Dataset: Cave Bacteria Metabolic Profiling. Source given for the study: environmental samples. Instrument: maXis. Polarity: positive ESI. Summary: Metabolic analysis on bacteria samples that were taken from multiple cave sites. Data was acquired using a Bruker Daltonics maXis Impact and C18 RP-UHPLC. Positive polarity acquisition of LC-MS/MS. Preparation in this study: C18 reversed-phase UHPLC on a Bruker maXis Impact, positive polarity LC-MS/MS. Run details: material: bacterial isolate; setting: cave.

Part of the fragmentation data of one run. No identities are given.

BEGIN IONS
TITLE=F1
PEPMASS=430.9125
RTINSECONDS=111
351.020 312
337.191 286
336.186 999
333.054 223
315.175 361
288.139 210
245.114 530
239.132 394
235.113 564
229.147 308
218.120 250
217.118 418
157.095 236
143.116 242
138.051 305
129.103 212
124.037 220
99.067 418
END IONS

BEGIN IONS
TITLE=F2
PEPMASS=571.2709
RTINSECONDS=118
385.174 97
367.156 151
360.142 171
359.151 168
339.164 120
287.095 96
286.102 368
269.094 151
268.093 476
258.104 214
240.100 155
234.102 132
227.101 181
217.137 150
199.106 114
188.109 132
187.107 999
185.056 272
END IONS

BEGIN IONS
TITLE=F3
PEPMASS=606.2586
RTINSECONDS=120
606.254 313
475.161 256
384.111 269
346.119 266
245.075 930
231.094 367
227.064 493
218.085 239
217.082 783
204.108 267
203.102 999
199.072 350
185.089 250
141.074 311
132.101 260
130.047 231
120.083 237
84.042 252
END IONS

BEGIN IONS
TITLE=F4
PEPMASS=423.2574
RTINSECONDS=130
328.118 99
231.097 129
217.115 103
214.126 106
213.122 999
211.143 199
205.067 87
203.100 124
183.149 191
181.102 81
136.077 94
134.044 174
117.073 88
116.070 81
116.040 110
110.069 99
96.043 84
84.043 86
END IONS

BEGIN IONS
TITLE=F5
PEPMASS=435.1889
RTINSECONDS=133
433.238 188
336.189 388
321.119 455
303.107 282
293.125 836
275.116 712
257.105 504
247.119 513
229.112 354
225.061 227
217.038 302
207.052 424
189.042 682
179.058 281
171.033 739
161.047 712
153.021 549
143.038 999
END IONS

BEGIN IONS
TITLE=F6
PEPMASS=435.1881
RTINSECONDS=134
433.241 293
339.135 235
321.122 472
293.126 409
275.114 476
257.105 442
247.121 308
235.046 248
229.110 195
225.064 232
217.037 184
207.054 665
189.044 685
179.058 289
171.032 563
161.047 853
153.021 436
143.037 999
END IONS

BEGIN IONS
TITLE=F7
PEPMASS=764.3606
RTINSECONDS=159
764.363 999
746.344 203
701.363 165
700.364 455
524.308 302
521.206 223
488.285 398
314.171 937
278.084 144
277.083 268
245.125 227
244.165 530
226.156 199
217.130 335
211.142 164
196.060 183
147.112 179
129.100 156
END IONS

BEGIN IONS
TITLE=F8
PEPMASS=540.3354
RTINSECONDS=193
428.259 131
427.255 999
330.202 332
312.190 130
308.194 158
286.092 138
245.118 140
233.148 139
215.139 203
213.122 143
213.086 290
211.143 805
184.156 130
183.148 838
167.118 157
147.115 124
126.055 165
86.095 147
END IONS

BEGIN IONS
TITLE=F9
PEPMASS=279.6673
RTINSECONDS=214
263.136 125
238.154 73
199.143 126
197.134 68
195.111 80
182.117 395
180.100 157
171.150 535
169.135 100
167.118 86
166.085 142
149.023 122
121.085 87
120.080 999
115.088 66
103.053 214
98.059 76
93.070 75
END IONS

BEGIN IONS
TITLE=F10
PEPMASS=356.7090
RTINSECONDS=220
337.195 302
249.110 261
240.145 499
229.155 276
223.120 357
217.137 209
210.103 305
198.116 216
197.100 495
195.122 292
181.097 243
180.077 280
153.102 592
152.084 664
146.060 999
141.100 290
140.082 223
124.078 247
END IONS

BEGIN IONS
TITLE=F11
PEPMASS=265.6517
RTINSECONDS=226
256.143 149
245.125 69
218.140 83
217.134 73
199.122 95
156.085 70
155.082 303
139.085 87
138.080 156
137.074 148
129.103 114
128.087 137
127.114 90
127.086 999
121.052 84
120.081 377
91.057 152
86.096 89
END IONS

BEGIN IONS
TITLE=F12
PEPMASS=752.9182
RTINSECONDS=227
653.357 238
638.345 193
540.284 165
537.298 176
530.292 160
523.244 156
453.248 300
360.190 150
340.160 395
326.209 245
244.126 284
230.113 193
229.156 509
226.118 313
216.143 266
215.139 999
198.121 150
155.082 150
END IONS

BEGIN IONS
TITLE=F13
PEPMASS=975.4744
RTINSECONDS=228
975.476 999
861.418 252
860.413 409
651.282 288
650.274 787
623.283 275
622.277 452
600.348 458
509.194 282
485.277 193
482.190 201
326.208 584
275.150 367
247.155 224
230.114 222
211.142 294
206.093 271
134.072 357
END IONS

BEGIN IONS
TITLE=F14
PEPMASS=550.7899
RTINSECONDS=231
439.286 95
365.217 190
337.222 431
326.205 87
263.138 134
252.134 204
245.126 168
235.144 225
233.127 82
230.113 999
229.153 125
217.132 186
213.088 320
184.152 90
183.148 366
155.081 339
136.075 385
133.062 131
END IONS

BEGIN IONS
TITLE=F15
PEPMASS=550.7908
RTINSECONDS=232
399.196 93
365.217 242
338.226 109
337.222 398
263.138 99
252.133 174
245.129 134
235.144 216
231.117 96
230.113 999
229.153 77
217.133 317
213.087 289
211.145 119
183.148 287
155.082 322
136.075 309
116.071 74
END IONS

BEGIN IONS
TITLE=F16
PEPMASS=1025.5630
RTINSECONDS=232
1025.558 623
829.428 151
828.426 582
827.426 999
783.452 94
782.459 247
781.457 428
753.462 80
682.387 66
653.398 116
584.327 97
583.323 401
455.264 184
373.170 104
342.179 161
245.114 125
199.143 67
120.078 75
END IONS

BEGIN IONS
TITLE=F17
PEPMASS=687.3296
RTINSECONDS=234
685.363 702
383.230 153
360.187 181
326.206 131
282.086 531
264.077 156
254.089 262
251.149 167
245.127 285
230.157 143
229.154 999
229.114 124
223.153 193
217.134 143
217.081 133
212.103 160
183.147 188
116.071 199
END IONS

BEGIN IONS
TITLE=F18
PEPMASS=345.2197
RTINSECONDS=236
343.253 166
257.114 137
251.149 483
234.122 268
229.146 163
223.155 627
207.126 204
178.134 686
166.059 149
156.081 140
130.065 190
129.099 139
116.069 242
110.071 999
99.053 140
95.060 145
86.100 142
84.085 182
END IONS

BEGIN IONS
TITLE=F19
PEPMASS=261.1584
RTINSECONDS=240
226.137 118
188.144 411
186.073 124
183.093 130
161.079 298
160.075 999
159.093 163
142.065 310
132.080 404
132.041 118
131.057 122
130.063 228
121.084 172
120.079 849
118.062 123
113.035 157
103.053 296
91.056 163
END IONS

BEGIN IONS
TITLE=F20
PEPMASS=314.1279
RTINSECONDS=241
314.127 167
287.123 51
286.144 42
240.051 50
229.057 51
196.114 46
195.113 41
195.051 88
183.124 40
183.086 130
182.083 999
181.074 251
169.074 59
162.020 47
154.061 58
140.048 45
139.049 58
120.084 68
END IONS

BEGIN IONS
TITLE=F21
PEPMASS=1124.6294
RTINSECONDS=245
1124.630 861
928.499 104
927.500 697
926.494 999
828.426 79
827.426 100
782.463 309
781.457 541
653.399 166
584.322 201
583.319 372
472.239 174
456.268 100
455.264 138
427.269 79
344.178 192
342.180 175
229.118 81
END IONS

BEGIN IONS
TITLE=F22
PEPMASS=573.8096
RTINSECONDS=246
474.742 999
426.725 361
426.209 489
425.209 344
344.178 380
342.175 340
326.206 314
245.130 279
229.154 830
227.102 506
217.134 346
216.127 335
214.136 303
200.150 324
199.144 374
171.152 625
120.081 413
118.091 275
END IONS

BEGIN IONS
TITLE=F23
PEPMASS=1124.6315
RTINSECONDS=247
1124.630 898
927.496 296
926.487 999
782.458 476
781.454 618
654.408 312
585.323 213
584.321 195
583.321 373
491.786 225
459.332 204
455.265 207
358.216 207
230.111 274
229.148 247
217.117 225
211.142 209
197.125 207
END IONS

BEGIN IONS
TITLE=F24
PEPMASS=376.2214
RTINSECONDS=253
332.130 88
264.143 118
263.138 513
259.142 324
232.158 91
231.151 236
218.136 176
217.132 460
185.077 83
175.133 152
174.127 999
145.049 84
142.089 86
135.081 88
129.103 256
118.067 387
106.066 503
91.057 93
END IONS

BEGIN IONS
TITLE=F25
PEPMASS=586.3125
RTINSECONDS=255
558.017 698
384.210 180
365.216 180
361.191 304
360.193 621
313.192 382
312.190 999
294.180 218
264.138 291
263.140 499
237.160 382
211.148 180
209.163 226
199.143 180
183.150 183
166.096 228
118.090 263
116.069 176
END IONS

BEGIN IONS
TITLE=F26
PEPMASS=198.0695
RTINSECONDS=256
186.059 78
186.037 157
183.085 149
182.083 468
181.076 999
179.062 177
173.031 84
172.017 82
169.136 102
169.074 81
168.068 70
165.061 83
155.069 169
154.067 455
139.042 58
132.040 61
130.064 78
129.058 117
END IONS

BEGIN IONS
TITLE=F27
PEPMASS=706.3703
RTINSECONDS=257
622.027 410
427.197 400
356.124 552
331.124 328
298.158 517
270.162 720
230.113 295
229.156 358
229.113 276
227.086 655
200.088 379
199.091 999
159.089 302
139.085 313
136.076 325
130.065 552
129.104 332
86.093 346
END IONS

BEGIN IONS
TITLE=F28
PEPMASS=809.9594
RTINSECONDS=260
638.344 81
509.275 60
454.205 49
362.195 53
361.192 282
360.190 999
359.200 49
328.207 53
308.198 80
263.138 332
230.110 69
229.155 131
228.128 54
200.137 115
183.148 52
166.082 49
141.103 55
126.053 83
END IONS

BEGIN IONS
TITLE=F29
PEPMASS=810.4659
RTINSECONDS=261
639.349 60
638.350 76
537.297 64
523.280 50
460.257 63
426.284 63
381.251 59
362.194 58
361.192 170
360.245 53
360.190 999
327.203 51
309.196 57
266.179 64
263.138 587
229.154 73
195.111 97
171.111 61
END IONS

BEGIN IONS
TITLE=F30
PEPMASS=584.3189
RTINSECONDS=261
558.014 198
360.189 138
356.170 353
327.208 123
326.206 207
263.135 178
260.125 109
259.117 482
232.129 187
231.124 999
229.153 178
216.126 143
211.143 551
208.071 118
206.064 129
183.148 366
146.034 240
116.070 174
END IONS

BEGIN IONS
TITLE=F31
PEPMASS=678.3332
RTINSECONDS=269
678.330 73
622.037 83
451.188 84
450.186 127
354.141 152
353.133 680
326.206 413
326.142 215
325.140 999
259.060 75
258.061 342
240.054 84
229.153 139
212.145 98
211.142 664
184.155 86
183.149 671
116.070 79
END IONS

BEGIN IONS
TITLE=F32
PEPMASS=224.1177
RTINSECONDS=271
224.116 911
222.094 160
207.099 195
183.092 205
182.084 224
179.062 205
167.118 149
143.076 400
132.075 161
132.062 149
131.060 131
130.065 664
121.087 166
118.062 133
117.059 999
95.063 168
90.045 133
78.037 133
END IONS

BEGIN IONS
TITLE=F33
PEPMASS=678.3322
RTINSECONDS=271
563.271 102
450.187 128
354.138 160
353.134 653
327.207 156
326.206 332
326.142 284
325.138 999
307.129 64
258.061 253
244.131 57
240.053 70
229.154 180
212.143 93
211.143 562
184.151 101
183.149 690
116.070 136
END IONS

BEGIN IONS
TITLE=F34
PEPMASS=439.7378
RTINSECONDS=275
436.194 170
380.254 169
335.143 200
310.115 371
307.154 209
292.103 211
281.219 220
266.124 249
264.117 173
257.121 267
252.190 179
240.100 173
221.103 166
207.085 288
190.062 181
179.089 407
111.073 292
110.070 999
END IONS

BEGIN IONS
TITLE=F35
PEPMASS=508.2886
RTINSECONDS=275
508.287 270
411.237 148
393.224 152
366.233 75
365.230 118
363.159 78
299.091 63
297.169 63
283.125 63
281.145 202
253.154 202
252.148 999
237.122 89
229.156 227
197.091 69
183.145 77
136.079 59
129.105 71
END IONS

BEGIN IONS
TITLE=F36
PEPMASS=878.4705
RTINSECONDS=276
878.469 999
725.665 130
624.246 137
610.275 167
609.284 289
604.342 138
576.364 149
481.201 129
412.193 175
344.179 146
309.213 126
249.165 119
226.114 298
213.090 118
207.091 135
173.131 141
136.079 137
84.044 193
END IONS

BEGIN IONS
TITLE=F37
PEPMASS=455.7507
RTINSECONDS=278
370.180 135
353.159 179
325.161 252
309.214 182
272.124 310
271.142 178
255.097 164
252.195 365
225.098 326
207.088 167
197.103 229
179.092 250
155.095 159
152.080 173
144.066 290
110.072 999
95.085 140
84.045 166
END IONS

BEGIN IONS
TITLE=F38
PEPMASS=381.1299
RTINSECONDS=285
381.128 999
338.159 89
320.093 91
313.213 134
263.133 89
258.049 94
247.987 95
228.106 94
224.128 95
209.136 87
207.993 100
183.149 121
164.109 106
145.102 90
140.998 143
135.058 91
129.101 91
91.064 106
END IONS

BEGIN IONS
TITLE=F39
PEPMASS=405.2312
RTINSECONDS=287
341.233 64
307.075 93
285.116 63
274.088 69
253.142 63
229.133 58
223.146 105
215.122 85
214.120 999
211.181 66
211.124 112
211.046 72
196.136 66
167.161 63
158.066 86
130.065 130
112.111 68
98.099 66
END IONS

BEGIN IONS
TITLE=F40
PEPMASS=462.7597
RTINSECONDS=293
391.172 203
370.186 220
353.159 245
335.146 274
325.160 646
323.227 207
307.151 211
295.237 275
294.119 197
271.139 342
266.212 799
266.127 338
255.097 354
225.098 619
159.078 198
155.090 234
144.068 465
110.070 999
END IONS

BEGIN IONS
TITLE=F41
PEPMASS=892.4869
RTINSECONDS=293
892.484 999
875.462 85
618.366 165
610.271 103
609.275 337
592.242 143
539.238 144
481.216 222
464.178 153
463.214 92
419.176 88
412.197 135
394.186 173
377.152 112
266.128 92
229.151 97
179.096 94
110.071 262
END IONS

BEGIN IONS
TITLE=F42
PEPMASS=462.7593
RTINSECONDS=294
370.178 320
353.159 420
335.147 223
325.162 230
323.234 298
284.223 271
271.138 231
267.215 253
266.212 392
266.128 214
256.224 337
255.098 231
238.218 271
225.096 237
208.066 212
155.095 225
144.065 318
110.071 999
END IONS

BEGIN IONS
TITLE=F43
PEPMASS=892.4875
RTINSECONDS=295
892.487 999
874.472 99
765.453 74
690.264 66
618.359 133
610.276 117
609.270 168
591.323 80
481.210 208
443.203 65
412.196 115
394.174 108
350.139 80
323.230 132
200.092 67
179.088 65
127.092 66
110.073 184
END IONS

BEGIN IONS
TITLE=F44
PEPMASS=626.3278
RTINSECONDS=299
624.032 375
623.030 999
622.026 43
542.008 55
541.007 133
478.991 57
456.989 41
302.130 42
301.129 60
274.138 44
273.135 77
211.142 110
188.042 57
183.149 64
END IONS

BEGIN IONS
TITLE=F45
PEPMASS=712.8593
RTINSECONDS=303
695.806 181
440.173 278
386.162 296
360.195 218
358.167 205
311.141 346
285.152 190
284.148 626
283.148 999
265.137 291
263.135 201
236.152 185
198.056 249
180.051 181
159.091 267
129.105 412
87.102 207
86.100 181
END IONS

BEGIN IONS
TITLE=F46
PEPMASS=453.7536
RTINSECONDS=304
335.143 392
308.138 252
307.152 279
294.240 221
280.220 321
280.143 581
270.243 424
257.124 329
240.101 233
224.115 238
221.100 287
193.106 229
179.091 377
150.066 270
129.065 266
110.071 999
101.071 318
95.088 348
END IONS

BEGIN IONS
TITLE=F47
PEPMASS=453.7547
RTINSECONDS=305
436.195 178
335.145 272
309.251 195
307.151 450
299.132 179
280.226 390
280.143 185
270.241 208
257.123 359
241.081 199
240.098 264
207.088 295
198.087 159
197.104 199
193.109 227
179.093 775
122.070 192
110.071 999
END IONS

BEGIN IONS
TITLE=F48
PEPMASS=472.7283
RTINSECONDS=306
472.731 316
450.217 402
426.211 346
363.681 330
354.680 428
353.157 402
335.670 681
322.171 490
313.158 394
291.153 346
280.221 557
272.122 316
271.141 450
255.101 366
179.092 408
155.092 418
111.071 322
110.070 999
END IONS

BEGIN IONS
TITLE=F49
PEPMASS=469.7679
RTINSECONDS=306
391.173 220
370.183 214
353.154 296
337.244 263
335.142 173
325.158 258
302.693 165
280.226 415
272.123 299
271.139 239
255.096 349
225.097 313
207.084 167
197.102 193
179.093 262
155.093 213
144.065 269
110.072 999
END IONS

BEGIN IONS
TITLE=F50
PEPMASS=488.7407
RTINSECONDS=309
488.743 999
479.737 479
467.234 300
466.727 547
462.232 310
457.723 404
448.715 273
442.720 650
306.666 290
300.157 275
294.154 300
293.224 315
276.099 312
242.090 269
233.076 414
123.055 283
110.072 414
84.046 350
END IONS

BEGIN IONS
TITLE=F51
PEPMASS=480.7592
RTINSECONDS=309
463.273 482
374.138 443
353.149 526
347.143 585
337.253 551
335.147 565
311.141 799
303.068 512
294.100 473
281.231 653
280.222 702
272.148 882
270.244 546
255.099 531
201.128 502
110.071 999
105.032 526
77.039 439
END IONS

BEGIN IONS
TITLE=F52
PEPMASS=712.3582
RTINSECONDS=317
551.246 53
439.171 66
438.169 164
310.132 110
309.126 394
283.131 72
282.135 164
281.132 999
253.161 85
239.084 53
226.070 58
225.071 66
214.054 160
189.084 55
171.078 52
159.093 121
130.064 102
84.082 58
END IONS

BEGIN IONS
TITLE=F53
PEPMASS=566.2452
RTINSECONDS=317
563.828 64
518.689 66
505.192 64
361.028 60
325.123 79
309.012 104
290.996 81
272.229 147
271.225 999
234.981 106
188.091 64
187.160 62
173.017 108
155.010 210
122.069 62
115.091 71
110.070 83
102.061 60
END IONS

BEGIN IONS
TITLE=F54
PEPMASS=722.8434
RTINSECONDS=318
722.844 370
438.172 114
309.127 430
282.134 157
281.131 999
272.176 149
230.107 173
225.065 162
214.060 208
213.068 129
203.231 122
196.035 100
187.113 134
159.091 122
147.079 155
129.098 132
113.049 113
110.073 154
END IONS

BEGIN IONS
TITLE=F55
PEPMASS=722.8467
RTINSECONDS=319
722.850 294
714.830 280
645.885 194
622.034 325
595.284 244
588.629 191
436.686 198
408.017 184
392.036 189
303.113 277
282.130 378
281.131 999
225.070 291
203.228 229
170.063 270
160.098 203
159.091 225
131.069 184
END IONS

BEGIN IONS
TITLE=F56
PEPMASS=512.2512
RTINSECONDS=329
509.242 89
448.184 90
437.193 120
409.151 93
399.788 87
388.675 90
308.086 101
303.056 87
302.920 89
295.199 101
281.148 184
280.144 999
265.113 95
212.083 111
169.077 105
161.126 89
129.102 101
124.113 91
END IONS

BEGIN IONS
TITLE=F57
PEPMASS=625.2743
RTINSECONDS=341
623.031 380
622.029 999
558.013 54
541.008 49
540.006 145
477.987 68
393.970 44
END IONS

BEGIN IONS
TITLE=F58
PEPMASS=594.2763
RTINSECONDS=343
546.258 94
385.241 101
369.083 92
337.112 92
331.208 102
316.124 97
300.255 158
299.259 999
189.074 91
164.922 101
160.053 119
153.158 94
137.026 104
133.063 105
116.917 104
116.068 144
110.074 107
80.948 108
END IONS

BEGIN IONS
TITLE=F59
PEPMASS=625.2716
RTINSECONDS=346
623.031 333
622.028 999
558.016 46
541.007 41
540.005 137
477.988 76
END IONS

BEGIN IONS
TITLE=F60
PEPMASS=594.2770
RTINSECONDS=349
533.226 102
440.750 54
390.047 52
309.014 210
300.259 253
299.257 999
292.008 53
291.002 101
285.079 58
268.263 71
243.227 52
234.974 138
204.065 62
173.020 79
109.104 69
97.104 62
95.088 66
79.057 69
END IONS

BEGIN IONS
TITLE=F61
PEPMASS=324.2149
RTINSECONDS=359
324.215 65
281.145 129
281.080 94
280.143 578
262.137 149
253.112 62
224.075 71
213.067 275
212.082 106
195.055 210
194.070 71
185.071 828
168.064 137
167.060 999
163.024 78
159.114 69
109.106 64
84.084 78
END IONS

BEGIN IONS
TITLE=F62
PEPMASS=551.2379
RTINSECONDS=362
538.735 58
355.224 63
324.197 63
300.261 246
299.257 999
291.003 190
279.037 60
243.240 58
237.146 67
234.976 199
182.110 62
155.009 149
140.068 67
109.101 60
95.083 93
95.060 65
83.081 59
58.901 59
END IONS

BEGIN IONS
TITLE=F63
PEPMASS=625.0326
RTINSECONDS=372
623.031 363
622.028 999
558.018 64
541.009 45
540.005 159
477.989 67
475.991 57
END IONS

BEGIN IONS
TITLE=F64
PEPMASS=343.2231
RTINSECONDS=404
343.222 999
325.229 110
313.102 117
302.947 107
271.168 114
268.106 103
262.144 108
230.876 107
223.105 122
210.089 114
195.863 101
195.082 96
189.107 140
180.087 126
171.111 101
164.140 96
154.079 147
149.048 124
END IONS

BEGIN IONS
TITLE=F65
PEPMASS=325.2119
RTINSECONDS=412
325.211 999
303.200 92
285.279 92
274.214 80
238.962 104
229.881 88
214.165 88
196.075 87
194.148 87
187.149 81
165.071 110
156.102 98
150.835 94
148.086 85
145.021 83
122.100 90
121.098 141
119.094 81
END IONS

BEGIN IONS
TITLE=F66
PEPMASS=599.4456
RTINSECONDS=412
559.015 103
527.025 101
517.393 94
445.075 92
426.955 95
390.758 97
385.093 104
344.243 106
343.243 98
332.887 107
313.224 257
312.221 287
311.217 999
310.183 97
289.168 94
274.961 112
195.146 103
85.030 110
END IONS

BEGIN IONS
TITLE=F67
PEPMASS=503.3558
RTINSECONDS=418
503.353 999
465.166 78
463.239 79
399.126 77
398.772 74
377.193 74
358.194 79
353.010 84
328.928 78
319.203 110
293.213 135
249.175 77
245.156 86
245.085 91
233.074 97
211.145 78
135.907 84
91.040 92
END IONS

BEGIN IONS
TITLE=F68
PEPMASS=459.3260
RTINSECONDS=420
459.326 999
419.207 63
356.161 53
329.873 54
321.173 60
297.125 53
282.835 54
231.974 63
229.053 77
228.061 54
219.077 53
218.154 56
205.086 53
179.011 54
173.981 55
142.948 53
91.059 64
86.092 86
END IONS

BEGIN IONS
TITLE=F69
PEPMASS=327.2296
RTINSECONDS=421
327.227 999
325.221 134
287.232 80
283.314 70
269.025 76
264.997 67
243.131 84
230.146 69
217.031 83
167.110 64
160.997 79
152.993 69
149.032 85
135.958 65
133.096 63
107.085 84
93.067 69
91.053 126
END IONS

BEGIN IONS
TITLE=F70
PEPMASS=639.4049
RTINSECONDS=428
639.408 999
506.020 42
369.194 56
365.157 55
365.127 55
363.264 50
363.186 40
358.208 50
347.419 42
337.027 45
334.282 53
321.697 45
302.135 50
301.137 134
292.239 69
234.022 40
217.052 44
177.050 44
END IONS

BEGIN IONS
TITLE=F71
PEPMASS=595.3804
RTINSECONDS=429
595.380 999
593.419 47
523.300 47
385.174 75
333.813 47
327.236 62
315.218 48
314.221 76
313.214 79
301.143 74
244.171 47
215.085 53
202.888 47
199.105 58
156.068 50
151.167 55
112.045 48
98.031 62
END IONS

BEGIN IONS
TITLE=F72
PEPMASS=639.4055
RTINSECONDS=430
639.404 999
567.313 63
377.204 65
365.217 70
361.275 99
337.177 86
335.253 72
317.217 75
313.215 93
301.220 63
301.140 122
299.192 80
234.862 69
230.116 69
230.002 67
215.065 62
184.885 83
164.941 88
END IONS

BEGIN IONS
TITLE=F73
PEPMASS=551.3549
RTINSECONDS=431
551.354 999
549.204 65
417.232 62
345.251 58
328.240 52
327.226 131
308.198 54
307.089 54
301.144 141
299.260 106
275.160 52
239.091 53
225.129 52
214.119 107
199.100 52
188.067 52
136.084 55
122.071 60
END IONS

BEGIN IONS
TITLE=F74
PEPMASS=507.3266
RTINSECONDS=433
507.329 999
505.323 62
464.245 47
321.230 53
304.097 50
301.143 50
279.180 47
258.118 48
244.047 47
240.137 57
235.115 61
216.095 49
177.163 52
158.974 51
156.077 57
155.068 52
142.073 49
100.991 62
END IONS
